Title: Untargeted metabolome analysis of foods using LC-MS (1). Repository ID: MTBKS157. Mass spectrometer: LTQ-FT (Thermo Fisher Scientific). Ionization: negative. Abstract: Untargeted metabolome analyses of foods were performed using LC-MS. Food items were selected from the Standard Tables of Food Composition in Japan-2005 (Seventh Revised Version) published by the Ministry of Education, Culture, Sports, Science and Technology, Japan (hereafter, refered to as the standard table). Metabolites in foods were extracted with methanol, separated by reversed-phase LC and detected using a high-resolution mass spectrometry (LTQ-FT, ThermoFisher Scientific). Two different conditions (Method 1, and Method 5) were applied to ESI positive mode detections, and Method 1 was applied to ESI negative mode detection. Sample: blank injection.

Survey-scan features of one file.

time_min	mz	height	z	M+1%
30.94	552.431	7.5e2	-	-
30.99	1381.012	7.1e2	-	-
31.04	520.342	6.2e2	-	-
31.08	394.598	7.7e2	-	-
31.08	480.494	6.4e2	-	-
31.08	1104.844	6.2e2	-	-
31.13	613.814	1.5e3	-	-
31.13	690.539	1.5e3	-	-
31.13	552.434	1.0e3	-	-
31.13	502.214	5.2e2	-	-
31.17	789.185	1.1e3	-	-
31.17	613.828	6.5e2	-	-
31.22	394.592	5.7e2	-	-
31.26	690.508	1.4e3	-	-
31.31	690.498	1.1e3	-	-
31.31	394.575	5.6e2	-	-
31.31	460.335	5.5e2	-	-
31.39	1104.817	5.2e2	-	-
31.44	690.514	1.1e3	-	-
31.44	789.153	9.8e2	-	-
31.53	552.410	9.3e2	-	-
31.73	789.198	1.0e3	-	-
31.81	424.953	7.5e2	-	-
31.85	789.181	9.0e2	-	-
31.93	613.826	1.4e3	-	-
31.93	552.445	8.7e2	-	-
31.93	1381.067	8.0e2	-	-
31.93	394.606	7.9e2	-	-
31.93	424.959	6.8e2	-	-
32.02	552.427	9.1e2	-	-
32.02	502.204	5.9e2	-	-
32.06	613.803	1.4e3	-	-
32.06	424.942	7.3e2	-	-
32.15	613.788	8.8e2	-	-
32.20	690.521	1.5e3	-	-
32.20	789.164	1.1e3	-	-
32.20	552.416	8.7e2	-	-
32.20	424.937	7.4e2	-	-
32.20	920.686	5.9e2	-	-
32.24	394.586	7.6e2	-	-
32.24	394.581	6.1e2	-	-
32.29	690.499	1.2e3	-	-
32.29	613.780	1.2e3	-	-
32.29	789.141	8.2e2	-	-
32.49	690.547	1.6e3	-	-
32.49	613.823	1.5e3	-	-
32.49	789.192	1.1e3	-	-
32.49	394.604	9.1e2	-	-
32.49	460.370	6.8e2	-	-
32.49	502.221	6.2e2	-	-
32.53	789.205	7.9e2	-	-
32.53	424.964	6.4e2	-	-
32.61	424.946	7.0e2	-	-
32.70	613.811	1.2e3	-	-
32.70	789.176	1.1e3	-	-
32.70	394.599	7.1e2	-	-
32.75	690.535	1.5e3	-	-
32.75	613.804	1.5e3	-	-
32.75	552.426	1.0e3	-	-
32.75	394.595	9.0e2	-	-
32.75	460.360	6.6e2	-	-
32.75	920.700	6.1e2	-	-
32.78	613.781	1.0e3	-	-
32.78	690.501	9.5e2	-	-
32.84	690.515	9.9e2	-	-
32.84	613.793	9.1e2	-	-
32.84	424.948	8.3e2	-	-
32.84	552.431	8.2e2	-	-
32.88	789.145	7.5e2	-	-
32.88	552.413	6.9e2	-	-
32.88	424.933	6.5e2	-	-
33.00	613.804	1.3e3	-	-
33.00	552.422	7.6e2	-	-
33.04	690.527	1.3e3	-	-
33.09	394.605	6.6e2	-	-
33.12	690.546	1.5e3	-	-
33.12	552.438	1.0e3	-	-
33.12	789.191	1.0e3	-	-
33.12	424.960	5.7e2	-	-
33.12	460.365	5.6e2	-	-
33.17	424.953	6.9e2	-	-
33.29	394.600	8.1e2	-	-
33.29	1381.043	8.1e2	-	-
33.37	690.534	1.5e3	-	-
33.37	613.810	1.5e3	-	-
33.45	613.796	7.7e2	-	-
33.50	613.819	1.5e3	-	-
33.50	517.968	5.3e2	-	-
33.58	920.722	6.1e2	-	-
33.62	424.955	8.3e2	-	-
33.67	394.608	6.1e2	-	-
33.71	789.201	9.3e2	-	-
33.71	520.467	6.2e2	-	-
33.76	552.444	8.7e2	-	-
33.79	613.836	1.3e3	-	-
33.79	552.454	9.8e2	-	-
33.79	394.612	7.4e2	-	-
33.88	424.966	7.3e2	-	-
33.92	460.351	5.2e2	-	-
33.96	1104.881	5.5e2	-	-
